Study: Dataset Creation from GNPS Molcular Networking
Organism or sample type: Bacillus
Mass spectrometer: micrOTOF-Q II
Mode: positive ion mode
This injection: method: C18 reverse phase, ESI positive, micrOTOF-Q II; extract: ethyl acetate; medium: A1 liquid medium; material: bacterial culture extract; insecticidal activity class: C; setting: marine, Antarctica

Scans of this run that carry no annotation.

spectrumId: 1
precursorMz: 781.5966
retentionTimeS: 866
MZ: [95.079, 301.127, 315.198, 319.249, 324.247, 337.248, 338.265, 339.277, 340.267, 354.268, 355.283, 356.276, 357.278, 358.263, 360.279, 372.283, 374.285, 375.292, 376.288, 380.236, 382.241, 384.265, 390.304, 394.234, 396.267, 397.272, 398.213, 407.260, 408.294, 409.293, 410.254, 412.245, 426.279, 430.287, 431.289, 443.169]
rel: [4, 3, 4, 6, 5, 6, 36, 15, 4, 8, 5, 29, 14, 14, 12, 3, 100, 23, 7, 4, 4, 7, 4, 3, 6, 3, 7, 9, 10, 4, 8, 7, 3, 6, 3, 3]

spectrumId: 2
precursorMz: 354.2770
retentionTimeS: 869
MZ: [95.081, 96.036, 97.068, 100.061, 105.067, 108.045, 109.117, 110.054, 111.052, 117.059, 125.050, 132.081, 139.993, 153.068, 158.137, 182.098, 260.084, 261.149, 263.174, 267.296, 269.231, 282.129, 285.222, 297.130, 298.270, 300.111, 319.153, 319.243, 320.240, 334.125, 334.769, 336.247, 337.151, 337.252, 338.253, 352.189]
rel: [62, 33, 52, 40, 86, 31, 51, 39, 34, 33, 37, 38, 35, 29, 36, 30, 42, 36, 29, 33, 32, 30, 30, 44, 48, 47, 33, 69, 42, 37, 37, 100, 55, 98, 53, 38]

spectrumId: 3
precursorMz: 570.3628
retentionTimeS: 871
MZ: [107.076, 130.059, 144.078, 289.106, 309.245, 310.261, 311.209, 312.214, 313.234, 316.112, 319.253, 331.122, 337.254, 338.260, 354.928, 355.262, 356.272, 357.300, 373.273, 374.281, 375.277, 391.284, 392.287, 393.289, 414.652, 420.113, 507.191, 523.266, 524.144, 570.365]
rel: [2, 2, 2, 3, 3, 2, 2, 3, 2, 3, 3, 5, 8, 6, 3, 31, 8, 3, 93, 13, 2, 100, 28, 4, 2, 2, 2, 4, 2, 3]

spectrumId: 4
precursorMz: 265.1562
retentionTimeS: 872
MZ: [93.044, 103.047, 105.061, 107.087, 110.094, 125.034, 127.049, 131.069, 133.060, 164.126, 177.830, 263.161]
rel: [87, 67, 67, 100, 89, 38, 96, 60, 69, 75, 44, 71]

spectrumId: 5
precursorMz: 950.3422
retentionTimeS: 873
MZ: [261.120, 262.124, 263.121, 270.063, 294.118, 295.164, 363.096, 371.221, 378.128, 379.139, 384.286, 395.221, 402.153, 402.294, 416.168, 430.287, 432.285, 437.255, 445.217, 486.168, 487.329, 495.237, 520.215, 543.256, 550.377, 567.347, 608.192, 609.370, 617.897, 645.319, 690.219, 691.236, 692.219, 710.725, 742.304, 771.835]
rel: [100, 40, 42, 26, 28, 28, 27, 28, 26, 28, 30, 24, 40, 36, 26, 26, 43, 24, 26, 50, 31, 29, 27, 38, 26, 35, 26, 28, 36, 33, 60, 26, 26, 28, 27, 27]

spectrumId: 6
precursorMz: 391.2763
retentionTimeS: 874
MZ: [101.050, 103.047, 105.071, 109.105, 110.059, 117.078, 119.089, 121.019, 121.092, 129.064, 141.109, 143.070, 149.035, 269.112, 276.106, 309.144, 309.249, 310.252, 317.117, 319.237, 321.242, 328.248, 337.250, 338.265, 339.250, 341.193, 345.185, 353.245, 354.275, 355.018, 355.261, 356.268, 358.137, 371.252, 372.133, 373.271]
rel: [5, 6, 19, 4, 5, 7, 8, 9, 7, 9, 8, 6, 5, 6, 5, 5, 23, 11, 5, 7, 5, 5, 53, 5, 6, 5, 5, 11, 8, 4, 100, 37, 5, 4, 8, 27]

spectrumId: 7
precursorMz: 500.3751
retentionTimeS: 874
MZ: [108.059, 131.069, 144.077, 272.069, 273.033, 283.179, 289.129, 290.145, 296.132, 297.124, 299.099, 311.104, 314.204, 319.148, 327.195, 328.199, 329.116, 333.030, 333.251, 337.217, 347.126, 352.203, 356.223, 373.324, 374.272, 380.142, 436.306, 465.333, 466.330, 467.337, 469.711, 480.187, 482.326, 483.355, 484.123, 498.228]
rel: [13, 15, 13, 15, 13, 12, 16, 17, 12, 13, 13, 18, 14, 24, 67, 23, 13, 13, 15, 12, 15, 15, 15, 13, 18, 13, 14, 100, 13, 25, 16, 13, 25, 17, 14, 14]

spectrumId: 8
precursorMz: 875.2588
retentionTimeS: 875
MZ: [283.038, 285.106, 301.130, 312.160, 323.081, 325.140, 326.098, 337.160, 339.063, 355.252, 377.195, 390.143, 391.254, 396.235, 403.188, 427.087, 427.314, 446.152, 451.845, 467.253, 468.708, 470.193, 470.314, 476.175, 496.980, 516.341, 517.188, 545.326, 551.164, 573.313, 595.365, 623.354, 672.413, 675.279, 700.207, 848.591]
rel: [100, 78, 85, 65, 100, 78, 100, 85, 76, 69, 72, 74, 72, 72, 67, 98, 81, 91, 91, 81, 65, 63, 67, 83, 91, 80, 89, 89, 89, 72, 69, 65, 70, 65, 74, 69]

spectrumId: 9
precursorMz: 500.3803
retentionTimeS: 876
MZ: [133.081, 136.058, 165.175, 270.121, 271.211, 273.126, 274.224, 279.115, 287.160, 290.255, 291.150, 298.101, 301.214, 304.139, 320.160, 325.137, 327.204, 329.093, 333.252, 340.142, 352.170, 353.202, 364.121, 371.180, 377.292, 385.207, 391.702, 427.272, 436.193, 465.340, 467.333, 481.295, 483.359, 484.364, 485.783, 498.342]
rel: [22, 10, 10, 10, 12, 11, 11, 12, 11, 11, 13, 10, 18, 13, 11, 11, 24, 10, 10, 13, 11, 10, 16, 10, 18, 15, 12, 14, 13, 100, 12, 11, 15, 12, 12, 16]

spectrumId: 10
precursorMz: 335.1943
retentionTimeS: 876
MZ: [91.050, 96.082, 105.064, 106.068, 107.056, 109.065, 111.040, 115.046, 119.039, 120.073, 123.016, 124.076, 127.037, 130.061, 133.097, 147.038, 225.097, 271.136, 276.075, 279.032, 279.221, 281.201, 282.246, 284.042, 286.080, 289.179, 290.193, 299.189, 301.154, 303.131, 304.697, 315.267, 318.179, 319.224, 328.338, 333.179]
rel: [14, 14, 100, 15, 23, 14, 22, 15, 18, 15, 17, 18, 14, 19, 18, 12, 15, 17, 14, 16, 19, 15, 15, 17, 17, 42, 24, 31, 21, 17, 22, 22, 14, 13, 12, 17]

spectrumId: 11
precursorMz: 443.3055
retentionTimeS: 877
MZ: [105.070, 112.076, 117.054, 132.047, 204.930, 256.146, 267.104, 269.116, 296.091, 299.089, 309.054, 320.255, 325.036, 328.019, 330.992, 334.219, 352.190, 353.187, 354.174, 356.264, 357.161, 362.295, 365.128, 365.265, 369.165, 381.320, 384.288, 389.214, 396.211, 407.276, 423.339, 425.290, 426.298, 427.284, 441.074, 441.275]
rel: [24, 54, 16, 15, 20, 16, 16, 21, 18, 15, 18, 28, 16, 19, 14, 23, 14, 21, 18, 14, 14, 15, 23, 32, 21, 18, 28, 15, 15, 52, 16, 100, 43, 15, 33, 33]

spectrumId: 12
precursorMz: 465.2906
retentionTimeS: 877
MZ: [91.048, 95.081, 102.083, 144.077, 159.094, 266.044, 267.098, 272.134, 274.159, 284.132, 291.139, 296.121, 301.220, 302.022, 304.142, 321.218, 332.148, 338.074, 354.254, 363.276, 372.187, 384.988, 400.294, 412.144, 414.287, 430.297, 431.308, 435.066, 437.128, 442.052, 447.277, 448.128, 449.290, 453.235, 463.310, 465.284]
rel: [3, 4, 4, 3, 3, 3, 3, 3, 3, 4, 5, 3, 4, 3, 5, 3, 3, 3, 3, 3, 3, 3, 3, 3, 4, 5, 3, 4, 3, 3, 5, 4, 3, 3, 7, 100]
